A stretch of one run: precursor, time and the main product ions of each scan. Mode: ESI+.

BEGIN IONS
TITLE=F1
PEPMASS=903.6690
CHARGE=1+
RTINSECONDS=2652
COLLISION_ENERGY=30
70.515 20
91.590 96
91.596 100
151.885 24
176.344 26
322.526 29
356.497 27
418.328 26
631.976 29
END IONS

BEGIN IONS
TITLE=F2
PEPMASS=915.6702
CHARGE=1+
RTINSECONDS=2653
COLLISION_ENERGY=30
140.081 98
158.909 91
249.136 100
250.116 85
481.325 98
END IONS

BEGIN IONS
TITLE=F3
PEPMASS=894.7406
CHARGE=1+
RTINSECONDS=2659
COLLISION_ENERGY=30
69.070 43
81.071 36
97.102 31
109.102 100
135.117 35
198.877 35
337.930 42
434.263 41
582.930 36
589.653 46
729.556 49
848.667 41
END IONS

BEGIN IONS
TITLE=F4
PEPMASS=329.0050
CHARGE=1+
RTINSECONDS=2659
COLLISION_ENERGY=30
98.985 100
159.042 15
174.993 8
176.990 4
184.970 11
227.016 4
END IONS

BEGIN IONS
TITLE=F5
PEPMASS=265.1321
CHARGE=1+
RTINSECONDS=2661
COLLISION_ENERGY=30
59.050 5
78.998 4
84.961 100
87.045 4
97.008 28
102.971 18
112.896 4
120.982 5
127.073 26
139.056 13
139.073 28
145.018 26
149.024 9
163.028 72
181.038 12
181.102 6
205.075 35
206.077 4
223.086 7
265.133 5
END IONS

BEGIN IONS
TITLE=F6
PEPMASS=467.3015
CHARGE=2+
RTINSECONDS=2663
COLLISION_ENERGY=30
73.029 13
76.063 7
87.045 16
89.061 100
91.594 28
92.480 8
101.944 7
102.068 14
133.086 93
134.089 10
149.118 18
177.113 44
203.458 7
221.139 11
283.175 9
417.033 9
536.812 8
602.424 9
758.352 10
773.167 10
END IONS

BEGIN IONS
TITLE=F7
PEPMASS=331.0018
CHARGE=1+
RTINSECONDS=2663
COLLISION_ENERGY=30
59.073 3
98.985 100
116.092 3
159.042 15
174.994 5
176.990 11
250.902 3
258.757 4
END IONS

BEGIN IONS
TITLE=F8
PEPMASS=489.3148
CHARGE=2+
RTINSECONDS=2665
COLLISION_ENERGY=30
69.798 6
73.029 10
73.598 7
84.377 8
87.045 16
89.061 100
91.589 18
91.595 46
102.069 10
107.071 10
107.644 8
119.144 8
119.971 7
133.086 75
142.457 9
155.100 11
177.113 32
181.832 8
453.090 10
468.491 8
645.750 10
END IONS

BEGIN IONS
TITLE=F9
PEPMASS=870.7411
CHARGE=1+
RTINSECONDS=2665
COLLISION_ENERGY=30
67.055 32
69.070 41
71.086 74
81.071 41
107.881 38
109.102 100
122.138 37
291.351 39
295.874 41
382.822 39
529.393 42
659.143 36
692.368 43
751.474 51
END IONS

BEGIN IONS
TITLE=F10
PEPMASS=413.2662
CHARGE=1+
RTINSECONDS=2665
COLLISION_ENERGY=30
73.051 7
113.102 8
157.047 8
159.877 9
226.966 20
251.002 63
269.014 100
301.144 9
311.060 62
END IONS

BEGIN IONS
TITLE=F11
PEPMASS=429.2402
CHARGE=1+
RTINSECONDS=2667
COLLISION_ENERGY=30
50.049 38
56.978 39
327.077 100
337.063 42
400.333 45
END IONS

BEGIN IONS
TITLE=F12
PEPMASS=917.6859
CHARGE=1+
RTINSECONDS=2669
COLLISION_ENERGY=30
107.007 85
126.028 83
154.065 85
376.875 92
445.969 93
552.812 100
645.972 92
652.912 90
END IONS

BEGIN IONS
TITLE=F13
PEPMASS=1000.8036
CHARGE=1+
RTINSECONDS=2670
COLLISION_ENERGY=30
81.071 42
97.102 22
109.102 100
173.120 26
222.058 25
506.704 30
747.854 29
END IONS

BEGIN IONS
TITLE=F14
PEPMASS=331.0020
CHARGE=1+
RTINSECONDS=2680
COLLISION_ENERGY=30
98.985 100
159.043 9
174.992 7
176.990 7
223.063 4
248.903 6
300.113 4
END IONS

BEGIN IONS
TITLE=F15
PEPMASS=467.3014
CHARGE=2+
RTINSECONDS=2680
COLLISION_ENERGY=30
80.055 10
87.045 13
89.061 100
91.591 19
91.596 7
102.068 14
107.071 9
129.158 7
131.071 7
133.086 87
134.090 9
149.118 13
177.113 19
249.831 7
255.887 7
265.930 7
282.125 7
401.742 6
414.232 7
517.425 7
735.970 7
759.905 7
END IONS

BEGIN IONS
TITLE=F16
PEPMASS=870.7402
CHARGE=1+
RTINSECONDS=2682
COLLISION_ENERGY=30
67.055 84
71.086 83
81.071 93
85.102 80
95.086 88
109.102 100
END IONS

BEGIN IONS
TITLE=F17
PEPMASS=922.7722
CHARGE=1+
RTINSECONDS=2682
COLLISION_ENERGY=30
67.055 77
81.071 87
83.086 41
95.086 42
97.102 54
109.102 100
121.102 40
135.117 48
147.907 35
172.947 39
204.974 44
259.213 42
779.423 49
END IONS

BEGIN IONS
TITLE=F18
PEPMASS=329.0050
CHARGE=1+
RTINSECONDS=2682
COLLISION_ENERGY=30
98.985 100
159.042 13
174.992 8
176.990 3
184.969 9
227.017 4
END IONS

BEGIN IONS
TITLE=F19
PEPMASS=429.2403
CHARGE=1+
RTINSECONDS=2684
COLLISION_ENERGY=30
53.044 34
114.034 37
179.867 41
213.273 47
327.079 100
END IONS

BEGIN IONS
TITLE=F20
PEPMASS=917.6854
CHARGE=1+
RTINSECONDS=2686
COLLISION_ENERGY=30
100.005 70
104.063 67
163.155 83
197.140 69
201.103 65
355.834 72
438.914 100
836.497 82
END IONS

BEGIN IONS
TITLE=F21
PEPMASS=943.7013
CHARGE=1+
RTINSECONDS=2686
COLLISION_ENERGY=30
78.930 75
168.056 87
539.892 100
571.091 94
883.392 96
END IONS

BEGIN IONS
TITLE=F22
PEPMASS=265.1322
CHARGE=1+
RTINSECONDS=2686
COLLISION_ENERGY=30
59.050 5
84.961 100
87.045 5
97.008 26
102.971 17
112.896 4
120.981 4
127.073 25
139.056 9
139.073 23
145.017 24
149.024 8
163.028 61
164.032 4
181.038 11
181.102 4
205.075 32
223.086 6
265.132 3
END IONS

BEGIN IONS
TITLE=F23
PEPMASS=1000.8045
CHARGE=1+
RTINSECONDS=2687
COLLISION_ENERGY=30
81.071 72
85.096 40
95.858 39
97.102 77
109.102 100
124.853 50
602.121 49
641.251 51
683.240 58
END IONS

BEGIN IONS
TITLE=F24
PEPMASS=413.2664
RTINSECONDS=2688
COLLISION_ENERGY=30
183.912 11
192.047 10
210.972 14
226.967 38
243.971 12
251.004 88
252.765 13
269.014 100
278.308 9
311.061 79
END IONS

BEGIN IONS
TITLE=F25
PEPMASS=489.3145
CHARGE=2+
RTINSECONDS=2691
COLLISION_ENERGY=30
71.799 9
73.029 19
87.045 16
89.061 100
91.593 37
102.068 10
122.811 9
124.082 13
133.086 78
149.117 22
155.099 11
162.813 9
177.113 29
211.822 9
217.554 9
221.140 16
341.076 10
386.448 9
625.281 10
836.638 11
862.510 12
879.122 11
END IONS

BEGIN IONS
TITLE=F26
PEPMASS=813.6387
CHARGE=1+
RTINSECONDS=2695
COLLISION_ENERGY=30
184.895 83
193.868 85
268.721 100
340.303 84
END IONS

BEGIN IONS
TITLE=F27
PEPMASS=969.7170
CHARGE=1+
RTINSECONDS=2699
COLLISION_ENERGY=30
83.116 64
217.251 78
254.818 87
358.742 92
715.397 100
912.729 96
END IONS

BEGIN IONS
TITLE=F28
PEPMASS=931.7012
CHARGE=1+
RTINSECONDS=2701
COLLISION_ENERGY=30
66.809 15
68.154 14
68.560 14
73.137 15
90.837 15
91.589 31
91.595 100
98.464 20
100.324 16
135.086 18
160.580 17
205.433 18
233.150 17
472.436 19
END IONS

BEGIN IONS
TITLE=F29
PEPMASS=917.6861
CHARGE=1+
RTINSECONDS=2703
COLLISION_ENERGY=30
159.910 79
381.977 81
392.754 82
697.050 100
817.172 91
END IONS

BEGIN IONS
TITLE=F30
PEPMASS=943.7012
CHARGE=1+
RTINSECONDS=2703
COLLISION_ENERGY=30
120.019 78
295.194 90
297.294 81
424.255 83
549.292 89
607.226 100
630.127 87
729.615 95
END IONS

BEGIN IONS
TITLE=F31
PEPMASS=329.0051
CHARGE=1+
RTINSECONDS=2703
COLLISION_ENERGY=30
98.985 100
159.042 16
174.993 8
176.990 5
184.970 10
227.017 4
END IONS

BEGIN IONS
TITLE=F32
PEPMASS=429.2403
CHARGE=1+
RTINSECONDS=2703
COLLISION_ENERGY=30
90.895 52
145.124 58
199.842 64
201.113 57
230.023 63
327.080 100
END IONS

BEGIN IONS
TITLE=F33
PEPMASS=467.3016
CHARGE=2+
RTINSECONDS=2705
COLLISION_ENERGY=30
73.029 11
80.055 9
82.492 7
87.045 11
89.061 100
91.593 15
96.829 6
102.068 15
107.071 7
124.082 6
128.596 6
129.301 7
133.086 85
134.090 7
149.118 12
159.697 7
177.112 26
192.733 6
199.126 7
221.138 10
230.166 8
242.535 6
END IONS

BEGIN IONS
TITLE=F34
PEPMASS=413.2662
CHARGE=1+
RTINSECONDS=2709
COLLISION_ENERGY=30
58.983 7
112.896 10
137.106 11
201.924 11
203.939 10
210.973 12
226.967 32
251.004 75
269.014 100
281.908 10
287.026 13
294.993 10
301.143 13
311.062 55
351.190 11
367.227 11
END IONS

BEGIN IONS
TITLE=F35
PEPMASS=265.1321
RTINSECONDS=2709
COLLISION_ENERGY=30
59.050 5
78.998 3
84.961 100
87.045 3
97.008 28
102.971 19
112.896 4
120.981 5
127.073 24
139.056 12
139.073 23
145.017 29
149.024 9
163.028 63
164.031 3
181.039 9
181.102 5
205.075 31
223.086 7
265.133 7
END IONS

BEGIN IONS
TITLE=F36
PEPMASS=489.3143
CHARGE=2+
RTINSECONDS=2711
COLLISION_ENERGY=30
77.819 8
80.055 9
81.752 7
87.045 15
89.061 100
91.589 16
91.595 26
102.068 15
125.783 8
130.422 7
133.086 74
149.117 9
171.305 8
177.113 29
199.126 10
221.139 11
226.869 9
251.163 9
500.478 10
722.501 9
770.550 11
END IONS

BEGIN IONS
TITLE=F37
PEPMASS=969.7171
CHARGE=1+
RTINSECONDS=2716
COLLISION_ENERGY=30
68.759 43
71.559 43
88.882 39
91.592 100
113.465 38
118.772 43
143.940 45
215.549 45
318.596 54
341.448 44
374.172 54
END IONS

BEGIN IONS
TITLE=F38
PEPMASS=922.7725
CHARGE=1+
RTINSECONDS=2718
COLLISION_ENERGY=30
67.055 39
69.070 29
71.086 34
81.071 100
83.086 26
95.086 51
109.102 63
121.102 28
184.825 26
191.090 26
309.682 29
394.830 36
END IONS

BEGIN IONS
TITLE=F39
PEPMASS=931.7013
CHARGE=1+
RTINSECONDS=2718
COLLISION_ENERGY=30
86.809 26
91.593 100
104.839 26
108.040 23
134.325 27
249.371 27
306.123 27
355.445 30
778.797 33
END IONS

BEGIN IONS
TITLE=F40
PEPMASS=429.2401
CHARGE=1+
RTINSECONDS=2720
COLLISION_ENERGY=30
147.064 57
204.130 61
277.099 67
327.079 100
END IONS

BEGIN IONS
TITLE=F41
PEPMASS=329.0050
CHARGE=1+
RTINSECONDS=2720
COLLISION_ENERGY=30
98.985 100
159.042 14
174.992 9
184.969 8
227.017 4
END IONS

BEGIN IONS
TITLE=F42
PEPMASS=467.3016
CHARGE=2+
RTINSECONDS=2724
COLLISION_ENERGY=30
73.029 9
80.056 9
87.045 10
88.826 6
89.061 100
91.535 6
91.592 25
102.067 11
104.512 7
124.082 8
133.086 77
149.118 12
152.251 7
155.099 8
177.113 28
275.089 8
766.500 8
END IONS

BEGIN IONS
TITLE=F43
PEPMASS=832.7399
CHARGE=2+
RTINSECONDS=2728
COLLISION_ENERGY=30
121.101 17
123.117 16
135.116 14
149.133 11
239.095 16
240.093 9
265.252 16
299.063 22
355.071 24
356.072 12
418.999 10
459.663 10
505.435 10
533.456 100
534.460 32
535.472 93
536.477 24
575.509 12
601.520 84
602.526 38
1203.035 15
1237.988 11
END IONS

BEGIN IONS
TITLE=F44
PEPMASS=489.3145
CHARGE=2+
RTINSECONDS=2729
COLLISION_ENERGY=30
73.476 7
76.483 7
80.055 10
87.045 12
89.061 100
91.589 18
91.595 54
114.107 9
115.712 7
116.828 7
119.748 9
133.086 73
134.090 11
149.117 12
161.133 11
177.113 24
255.471 8
286.678 10
327.254 16
439.520 10
453.855 10
END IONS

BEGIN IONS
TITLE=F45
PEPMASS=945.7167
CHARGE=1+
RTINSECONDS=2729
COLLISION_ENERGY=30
190.200 100
252.877 88
277.116 93
311.135 92
END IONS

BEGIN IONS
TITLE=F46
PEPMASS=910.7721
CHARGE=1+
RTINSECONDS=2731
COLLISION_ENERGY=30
77.976 45
81.071 60
109.102 100
183.122 50
184.844 52
484.218 68
577.275 61
725.387 71
899.596 63
END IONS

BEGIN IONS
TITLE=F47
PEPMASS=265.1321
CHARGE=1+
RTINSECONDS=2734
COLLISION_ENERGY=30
59.050 5
78.998 5
84.961 100
87.045 6
97.008 29
101.060 3
102.971 17
112.896 6
120.981 3
127.073 21
139.055 12
139.073 22
145.017 25
149.023 9
163.028 62
164.031 4
181.039 12
181.102 6
205.075 31
223.086 5
265.133 5
END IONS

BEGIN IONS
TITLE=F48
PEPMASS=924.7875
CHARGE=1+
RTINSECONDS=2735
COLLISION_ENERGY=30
67.055 60
69.071 21
71.087 36
81.071 55
83.086 22
95.086 58
97.102 28
109.102 100
173.118 28
220.948 21
222.965 25
355.293 22
467.372 28
554.000 21
END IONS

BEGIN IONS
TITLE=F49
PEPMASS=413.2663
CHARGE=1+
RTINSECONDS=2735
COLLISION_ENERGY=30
54.070 7
59.938 7
100.851 8
105.886 8
183.912 14
201.923 10
210.972 12
226.967 31
230.945 10
251.003 74
251.828 11
269.014 100
311.061 57
375.293 11
413.265 18
END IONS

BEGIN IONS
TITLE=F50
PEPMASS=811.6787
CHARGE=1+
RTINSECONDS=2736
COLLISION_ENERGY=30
61.007 44
92.125 56
138.911 62
168.929 61
319.181 62
792.581 71
811.673 100
END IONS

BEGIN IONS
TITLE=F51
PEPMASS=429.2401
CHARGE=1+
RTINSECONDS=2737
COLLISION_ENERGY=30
63.658 52
66.271 51
70.768 44
76.092 46
81.046 51
91.591 93
91.596 79
117.372 49
327.079 100
327.445 57
END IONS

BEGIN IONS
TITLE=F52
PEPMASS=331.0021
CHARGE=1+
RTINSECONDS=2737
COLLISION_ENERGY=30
98.985 100
100.989 3
159.042 19
174.993 4
176.990 5
223.063 5
270.280 4
END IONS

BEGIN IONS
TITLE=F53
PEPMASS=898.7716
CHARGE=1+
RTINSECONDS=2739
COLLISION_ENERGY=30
67.055 52
71.086 27
81.071 74
83.086 31
95.086 82
97.102 30
109.102 100
151.998 26
353.258 30
467.379 33
551.505 57
589.020 35
641.786 33
858.129 36
END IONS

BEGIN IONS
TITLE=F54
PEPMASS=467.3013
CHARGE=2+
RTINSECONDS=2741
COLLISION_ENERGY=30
67.831 6
73.029 11
80.056 7
83.549 7
87.045 18
89.061 100
91.592 47
102.068 8
102.325 6
107.071 9
130.711 7
133.086 63
177.113 29
178.115 8
283.174 6
476.773 7
672.947 7
END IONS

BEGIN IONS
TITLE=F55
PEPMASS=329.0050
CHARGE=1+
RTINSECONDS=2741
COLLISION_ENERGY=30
98.985 100
159.042 14
174.993 7
176.990 4
184.969 10
227.016 6
END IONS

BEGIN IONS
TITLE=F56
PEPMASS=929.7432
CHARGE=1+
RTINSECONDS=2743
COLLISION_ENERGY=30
130.006 59
211.095 62
289.721 51
355.365 60
390.345 53
487.380 68
489.353 78
670.383 68
771.605 100
END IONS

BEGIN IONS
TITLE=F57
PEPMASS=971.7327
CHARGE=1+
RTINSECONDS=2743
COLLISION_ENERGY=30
67.359 12
76.924 13
88.465 15
91.594 100
110.186 15
128.629 15
140.550 15
164.712 14
166.475 13
178.744 15
197.079 16
211.426 15
392.489 18
END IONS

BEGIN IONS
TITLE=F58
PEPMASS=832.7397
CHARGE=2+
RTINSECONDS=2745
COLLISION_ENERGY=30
121.101 39
135.117 29
239.096 22
299.063 54
339.288 27
355.070 60
356.074 21
359.032 27
415.037 36
533.458 100
534.462 25
535.474 48
547.471 30
561.493 67
562.496 41
575.504 31
576.511 22
589.519 22
603.537 33
623.846 20
718.766 19
1181.037 21
END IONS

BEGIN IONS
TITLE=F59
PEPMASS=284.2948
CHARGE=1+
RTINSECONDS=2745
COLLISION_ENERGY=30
109.102 17
208.826 9
284.296 100
END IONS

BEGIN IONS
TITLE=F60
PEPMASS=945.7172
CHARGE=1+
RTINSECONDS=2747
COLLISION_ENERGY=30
108.132 79
316.686 93
347.348 99
388.443 94
887.563 100
890.405 86
END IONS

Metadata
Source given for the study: Reticulitermes speratus
Acquired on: Q Exactive
Sample: organism: Reticulitermes speratus; tissue: Primary king midgut content; sex: male; isolate: PKMC_MT552
